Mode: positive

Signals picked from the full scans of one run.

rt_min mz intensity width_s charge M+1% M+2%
4.62 114.975 1.3e1 5 - - -
4.63 102.015 1.3e1 6 - - -
4.64 358.119 6.9e1 4 - - -
4.64 369.100 2.8e1 2 - - -
4.65 543.148 6.9e1 2 - - -
4.65 596.117 5.5e1 6 - - -
4.65 670.128 5.0e1 2 - - -
4.65 233.076 4.9e1 5 - - -
4.65 137.062 4.5e1 3 - - -
4.65 565.103 2.3e1 4 - - -
4.65 560.123 1.6e1 3 - - -
4.67 609.132 7.2e1 4 - - -
4.68 779.102 2.2e1 4 - - -
4.68 761.148 2.0e1 2 - - -
4.68 148.049 6.0e1 3 - - -
4.69 313.128 5.4e1 2 - - -
4.69 578.103 3.4e1 4 - - -
4.71 316.035 2.3e1 3 - - -
4.72 557.113 4.3e1 4 - - -
4.73 557.131 3.6e1 4 - - -
4.73 129.130 1.4e1 3 - - -
4.74 596.130 4.2e1 3 - - -
4.74 287.041 3.7e1 2 - - -
4.74 111.023 3.4e1 13 - - -
4.74 735.832 3.2e1 4 - - -
4.74 565.117 2.9e1 2 - - -
4.75 141.961 4.0e1 12 - - -
4.75 736.343 1.7e1 2 - - -
4.75 699.014 1.5e1 4 - - -
4.76 186.950 3.1e1 6 - - -
4.76 478.086 1.5e1 4 - - -
4.78 130.969 5.0e1 25 - - -
4.79 787.153 4.5e1 4 - - -
4.80 596.127 3.5e1 4 - - -
4.82 207.060 6.6e1 3 - - -
4.82 758.292 6.6e1 2 - - -
4.82 112.017 2.0e1 4 - - -
4.83 374.983 7.1e1 3 - - -
4.83 758.621 4.4e1 3 - - -
4.83 158.003 3.2e1 13 - - -
4.84 624.238 5.4e1 4 - - -
4.84 165.053 5.3e1 4 - - -
4.85 128.953 2.8e1 3 - - -
4.85 812.594 2.2e1 5 - - -
4.85 399.043 1.2e1 6 - - -
4.86 177.054 7.0e1 6 - - -
4.86 1512.265 6.8e1 2 - - -
4.86 780.120 2.1e1 3 - - -
4.86 433.089 1.7e1 3 - - -
4.87 795.062 6.3e1 6 - - -
4.87 783.100 4.4e1 4 - - -
4.87 1264.219 4.1e1 4 - - -
4.87 1597.200 3.5e1 4 - - -
4.88 1595.189 6.4e1 4 - - -
4.88 826.049 3.9e1 4 - - -
4.88 797.597 3.2e1 5 - - -
4.88 827.069 2.8e1 4 - - -
4.88 102.018 1.5e1 12 - - -
4.89 624.228 6.1e1 7 - - -
4.89 413.039 3.6e1 4 - - -
4.89 648.030 3.3e1 5 - - -
4.89 787.132 2.1e1 4 - - -
4.90 946.213 2.3e1 3 - - -
4.90 158.000 3.7e1 5 - - -
4.91 641.145 1.5e1 5 - - -
4.93 130.969 5.2e1 20 - - -
4.95 207.062 7.5e1 4 - - -
4.95 111.020 3.5e1 14 - - -
4.96 581.108 6.0e1 4 - - -
4.96 596.118 3.7e1 4 - - -
4.96 712.188 1.7e1 4 - - -
4.96 405.085 1.4e1 3 - - -
4.97 355.095 5.9e1 5 - - -
4.99 348.063 4.1e1 4 - - -
5.01 112.958 1.6e1 5 - - -
5.02 569.771 6.5e1 4 - - -
5.02 565.103 3.5e1 6 - - -
5.02 114.975 1.5e1 6 - - -
5.03 209.147 7.9e1 4 - - -
5.03 371.182 4.8e1 4 - - -
5.03 661.122 4.7e1 3 - - -
5.04 594.232 6.3e1 8 - - -
5.04 1332.186 1.6e1 4 - - -
5.05 655.132 7.7e1 4 - - -
5.06 331.068 3.9e1 3 - - -
5.06 158.004 2.9e1 8 - - -
5.07 130.007 1.9e1 4 - - -
5.08 111.023 4.2e1 7 - - -
5.10 817.175 1.2e1 5 - - -
5.11 627.148 6.7e1 3 - - -
5.11 470.230 2.4e1 2 - - -
5.11 479.085 2.4e1 4 - - -
5.11 127.043 2.1e1 3 - - -
5.11 115.968 1.4e1 5 - - -
5.12 177.049 1.9e1 8 - - -
5.12 112.021 1.4e1 15 - - -
5.13 551.133 5.0e1 3 - - -
5.13 838.665 3.6e1 4 3 78 -
5.13 130.009 2.0e1 9 - - -
5.14 191.140 3.1e1 2 - - -
5.14 169.981 1.6e1 4 - - -
5.15 788.139 5.0e1 4 - - -
5.17 774.148 4.2e1 4 - - -
5.17 110.020 1.5e1 3 - - -
5.18 588.280 7.3e1 2 - - -
5.18 102.017 1.9e1 14 - - -
5.19 111.981 1.8e1 5 - - -
5.20 158.004 4.1e1 8 - - -
5.20 111.025 3.2e1 4 - - -
5.20 315.219 2.5e1 3 - - -
5.21 351.048 5.0e1 4 - - -
5.21 655.138 3.7e1 3 - - -
5.21 358.112 2.6e1 3 - - -
5.23 191.142 7.3e1 4 - - -
5.23 769.102 5.5e1 4 - - -
5.23 128.954 4.1e1 15 - - -
5.23 263.961 4.1e1 4 - - -
5.23 123.049 2.3e1 4 - - -
5.23 169.974 1.3e1 5 - - -
5.25 550.207 3.2e1 11 - - -
5.25 186.951 2.7e1 3 - - -
5.29 867.173 1.6e1 4 - - -
5.29 1530.142 7.2e1 3 - - -
5.29 757.139 5.4e1 3 - - -
5.29 1017.153 3.7e1 3 - - -
5.29 1532.176 3.3e1 3 - - -
5.29 1010.129 3.0e1 3 - - -
5.30 525.084 6.1e1 5 - - -
5.30 1007.146 4.7e1 4 - - -
5.30 509.093 3.5e1 4 - - -
5.30 1501.178 1.6e1 3 - - -
5.31 469.020 3.5e1 4 - - -
5.31 589.037 2.9e1 5 - - -
5.31 957.173 2.9e1 3 - - -
5.31 758.130 2.2e1 3 - - -
5.33 999.150 4.8e1 4 1 68 -
5.34 508.084 5.2e1 4 - - -
5.34 846.145 4.6e1 5 - - -
5.34 409.140 2.9e1 3 - - -
5.34 394.165 1.5e1 3 - - -
5.34 209.148 3.8e1 3 - - -
5.34 948.356 1.7e1 4 - - -
5.35 402.217 2.3e1 4 - - -
5.36 416.241 6.5e1 4 - - -
5.36 195.133 6.1e1 2 - - -
5.36 477.067 3.6e1 3 - - -
5.38 102.019 2.2e1 9 - - -
5.39 837.197 4.4e1 4 - - -
5.40 186.952 3.3e1 4 - - -
5.40 523.108 1.6e1 6 - - -
5.40 520.191 3.9e1 5 - - -
5.40 449.081 3.1e1 4 - - -
5.41 130.969 5.4e1 16 - - -
5.42 112.018 2.1e1 17 - - -
5.45 149.027 1.6e1 3 - - -
5.45 128.955 4.7e1 11 - - -
5.45 741.146 2.7e1 9 - - -
5.45 159.067 1.3e1 3 - - -
5.46 641.146 1.7e1 5 - - -
5.47 112.017 2.5e1 5 - - -
5.48 509.103 3.7e1 4 - - -
5.48 392.229 2.8e1 3 - - -
5.48 711.146 2.6e1 3 - - -
5.49 130.011 1.8e1 13 - - -
5.51 145.933 1.5e1 8 - - -
5.51 588.035 2.1e1 3 - - -
5.52 714.148 6.7e1 4 - - -
5.52 711.125 4.8e1 5 - - -
5.52 332.071 3.2e1 3 - - -
5.52 963.184 2.5e1 4 - - -
5.53 671.141 7.8e1 3 - - -
5.53 760.152 4.4e1 4 - - -
5.53 177.049 1.4e1 4 - - -
5.54 653.133 2.5e1 4 - - -
5.56 715.131 7.1e1 3 - - -
5.56 558.122 1.6e1 4 - - -
5.56 835.196 7.2e1 4 - - -
5.56 143.962 1.2e1 2 - - -
5.57 595.248 7.2e1 3 - - -
5.57 557.134 5.7e1 5 - - -
5.59 110.023 1.8e1 27 - - -
5.60 141.960 3.8e1 10 - - -
5.61 741.155 3.3e1 4 - - -
5.61 715.134 2.2e1 3 - - -
5.63 186.955 3.7e1 15 - - -
5.63 130.009 1.9e1 8 - - -
5.64 721.168 2.5e1 4 - - -
5.65 563.249 4.7e1 3 - - -
5.65 141.964 3.7e1 7 - - -
5.65 154.995 1.5e1 8 - - -
5.66 767.224 1.5e1 4 - - -
5.67 771.179 7.4e1 3 - - -
5.68 769.145 1.4e1 3 - - -
5.70 739.135 2.3e1 4 - - -
5.71 741.142 6.5e1 5 - - -
5.71 115.970 1.6e1 6 - - -
5.72 128.955 4.8e1 16 - - -
5.72 711.138 4.5e1 4 - - -
5.72 285.163 2.9e1 4 - - -
5.75 456.218 3.3e1 4 - - -
5.76 157.998 3.0e1 4 - - -
5.77 332.076 1.9e1 3 - - -
5.78 141.962 3.0e1 5 - - -
5.78 158.003 2.8e1 8 - - -
5.78 130.011 2.0e1 33 - - -
5.80 186.950 2.4e1 4 - - -
5.80 145.936 1.4e1 9 - - -
5.82 186.957 3.2e1 6 - - -
5.83 468.204 3.4e1 4 - - -
5.83 719.162 2.9e1 4 - - -
5.85 113.968 6.3e1 134 - - -
5.85 141.956 3.6e1 6 - - -
5.85 773.188 1.7e1 3 - - -
5.86 454.217 1.8e1 3 - - -
5.88 111.984 1.6e1 7 - - -
5.88 1125.934 1.4e1 5 - - -
5.89 139.039 7.0e1 5 - - -
5.90 121.031 4.2e1 4 - - -
5.90 233.974 2.9e1 3 - - -
5.90 493.105 1.6e1 6 - - -
5.92 311.116 2.6e1 3 - - -
5.92 110.020 1.8e1 10 - - -
5.93 358.125 3.5e1 3 - - -
5.93 340.100 1.5e1 3 - - -
5.93 507.305 1.4e1 3 - - -
5.94 689.151 4.7e1 5 - - -
5.94 128.952 4.2e1 5 - - -
5.94 1473.074 3.0e1 4 - - -
5.94 1471.812 3.3e1 3 - - -
5.95 186.953 3.7e1 10 - - -
5.96 102.019 1.6e1 5 - - -
5.97 1429.120 2.2e1 4 - - -
5.98 158.004 3.6e1 4 - - -
5.99 115.968 1.4e1 5 - - -
5.99 746.146 1.3e1 4 - - -
6.00 112.959 1.3e1 6 - - -
6.00 111.986 2.1e1 5 - - -
6.00 110.022 1.6e1 5 - - -
6.01 159.963 1.7e1 5 - - -
6.02 112.021 2.8e1 5 - - -
6.02 1469.410 1.6e1 4 - - -
6.05 775.143 7.3e1 4 - - -
6.05 353.070 3.5e1 3 - - -
6.05 1023.457 1.3e1 4 - - -
6.07 827.213 2.4e1 5 - - -
6.08 331.063 5.6e1 3 - - -
6.09 761.127 4.3e1 5 - - -
6.10 128.954 4.9e1 25 - - -
6.10 100.512 1.2e1 6 - - -
6.11 671.145 7.5e1 4 - - -
6.12 629.081 7.4e1 3 - - -
6.16 130.970 7.1e1 89 - - -
6.16 817.160 2.7e1 3 - - -
6.16 102.017 1.8e1 12 - - -
6.16 1461.761 3.6e1 4 - - -
6.22 659.148 3.7e1 4 - - -
6.22 154.994 1.7e1 9 - - -
6.23 342.293 2.0e1 3 - - -
6.26 141.961 3.8e1 19 - - -
6.26 112.019 2.8e1 17 - - -
6.27 1461.063 2.2e1 4 - - -
6.28 287.044 4.3e1 2 - - -
6.28 158.003 4.2e1 17 - - -
6.29 331.067 4.3e1 5 - - -
6.29 111.985 1.9e1 4 - - -
6.29 112.959 1.3e1 4 - - -
6.30 115.968 1.8e1 12 - - -
6.30 171.992 1.4e1 11 - - -
6.31 161.132 4.5e1 5 - - -
6.32 431.111 6.0e1 3 - - -
6.33 481.283 5.6e1 3 - - -
6.33 257.218 2.2e1 4 - - -
6.33 715.227 1.9e1 3 - - -
6.36 111.981 1.5e1 3 - - -
6.37 447.188 4.3e1 3 - - -
6.38 1461.359 3.7e1 3 - - -
6.39 875.105 2.7e1 3 - - -
6.39 760.156 2.5e1 4 - - -
6.40 778.165 7.8e1 4 - - -
6.40 806.122 4.4e1 3 - - -
6.40 821.148 3.2e1 3 - - -
6.40 112.023 2.6e1 8 - - -
6.41 255.201 5.4e1 3 - - -
6.41 832.089 4.9e1 4 - - -
6.41 743.145 3.4e1 5 - - -
6.41 272.092 2.4e1 3 - - -
6.41 1610.201 1.3e1 3 - - -
6.42 656.064 1.4e1 4 - - -
6.44 269.128 3.0e1 3 - - -
6.44 195.132 2.3e1 5 - - -
6.44 169.976 1.9e1 6 - - -
6.45 925.193 1.6e1 3 - - -
6.46 130.004 1.3e1 7 - - -
6.47 730.158 4.6e1 3 - - -
6.47 166.085 4.1e1 3 - - -
6.48 111.989 1.9e1 11 - - -
6.49 186.956 3.4e1 10 - - -
6.49 115.966 1.3e1 7 - - -
6.54 158.003 3.7e1 8 - - -
6.54 171.985 1.2e1 5 - - -
6.55 145.937 1.5e1 9 - - -
6.55 112.018 2.7e1 17 - - -
6.57 115.971 1.6e1 14 - - -
6.59 102.024 2.1e1 7 - - -
6.61 764.340 2.1e1 4 - - -
6.61 115.968 1.4e1 4 - - -
6.62 315.221 5.4e1 5 - - -
6.62 801.215 2.1e1 4 - - -
6.63 154.985 1.4e1 4 - - -
6.64 567.261 2.7e1 5 - - -
6.68 141.963 3.7e1 8 - - -
6.69 143.962 1.3e1 8 - - -
6.71 111.987 2.3e1 8 - - -
6.72 317.236 2.2e1 5 - - -
6.73 186.956 4.4e1 6 - - -
6.74 838.215 2.9e1 3 - - -
6.76 110.020 2.5e1 5 - - -
6.76 102.017 2.1e1 12 - - -
6.78 182.971 1.5e1 6 - - -
6.79 158.004 3.2e1 13 - - -
6.79 171.992 1.3e1 7 - - -
6.80 285.160 5.5e1 4 - - -
6.81 285.154 4.7e1 3 - - -
6.81 111.986 2.0e1 4 - - -
6.82 675.151 1.4e1 4 - - -
6.85 158.002 3.5e1 16 - - -
6.86 112.020 2.9e1 14 - - -
6.90 115.971 1.5e1 7 - - -
6.91 141.962 3.0e1 3 - - -
6.93 110.021 1.7e1 6 - - -
6.95 415.138 1.9e1 4 - - -
6.97 128.952 5.0e1 4 - - -
6.98 285.149 2.1e1 5 - - -
6.99 600.257 3.6e1 4 - - -
6.99 110.019 2.3e1 7 - - -
7.00 115.967 1.4e1 7 - - -
7.01 128.955 5.8e1 43 - - -
7.01 653.171 1.5e1 3 - - -
7.02 111.987 2.2e1 4 - - -
7.03 839.154 1.7e1 3 - - -
7.04 497.111 7.5e1 4 - - -
7.04 1704.882 1.6e1 5 - - -
7.06 186.955 4.3e1 8 - - -
7.06 130.011 2.6e1 7 - - -
7.07 330.058 4.0e1 4 - - -
7.07 601.275 2.6e1 4 - - -
7.08 714.001 4.0e1 3 - - -
7.08 158.006 3.9e1 6 - - -
7.08 429.974 2.8e1 4 - - -
7.08 715.020 2.8e1 3 - - -
7.09 427.998 1.6e1 4 - - -
7.09 329.052 1.5e1 4 - - -
7.09 112.018 3.4e1 15 - - -
7.09 645.244 2.2e1 4 - - -
7.12 115.968 2.0e1 14 - - -
7.12 143.962 1.2e1 3 - - -
7.13 102.018 1.5e1 5 - - -
7.14 475.316 1.6e1 4 - - -
7.15 374.271 6.5e1 6 - - -
7.15 301.056 4.6e1 4 - - -
7.15 258.193 1.6e1 5 - - -
7.15 235.166 5.8e1 4 - - -
7.15 307.073 4.6e1 5 - - -
7.15 135.117 3.6e1 5 - - -
7.15 1094.401 3.1e1 3 - - -
7.15 236.166 1.6e1 5 - - -
7.16 487.311 7.4e1 4 - - -
7.16 621.387 6.3e1 2 1 56 -
7.16 133.103 3.8e1 3 - - -
7.16 706.322 3.5e1 4 1 54 -
7.16 239.172 3.0e1 4 - - -
7.16 693.312 2.8e1 4 - - -
7.16 167.144 2.5e1 5 - - -
7.16 663.352 2.2e1 4 - - -
7.16 107.093 2.1e1 4 - - -
7.16 163.036 1.5e1 2 - - -
7.17 177.123 7.8e1 5 - - -
7.17 311.211 7.3e1 4 - - -
7.17 159.117 7.0e1 5 - - -
7.17 346.240 6.8e1 3 - - -
7.17 709.316 5.0e1 4 - - -
7.17 171.106 2.7e1 4 - - -
7.17 283.104 1.9e1 4 - - -
7.17 125.097 1.7e1 4 - - -
7.18 367.164 7.9e1 5 1 21 -
7.18 1463.811 1.5e1 6 - - -
7.21 497.108 7.5e1 4 - - -
7.21 297.207 4.4e1 4 - - -
7.21 111.987 1.8e1 3 - - -
7.22 100.512 1.6e1 6 - - -
7.24 112.020 3.8e1 7 - - -
7.24 110.020 1.6e1 3 - - -
7.25 130.969 6.4e1 34 - - -
7.25 662.224 1.7e1 3 - - -
7.26 128.956 5.4e1 6 - - -
7.26 141.961 3.7e1 8 - - -
7.26 158.002 3.5e1 9 - - -
7.26 616.231 2.0e1 5 - - -
7.27 169.980 2.1e1 5 - - -
7.28 529.112 2.1e1 2 - - -
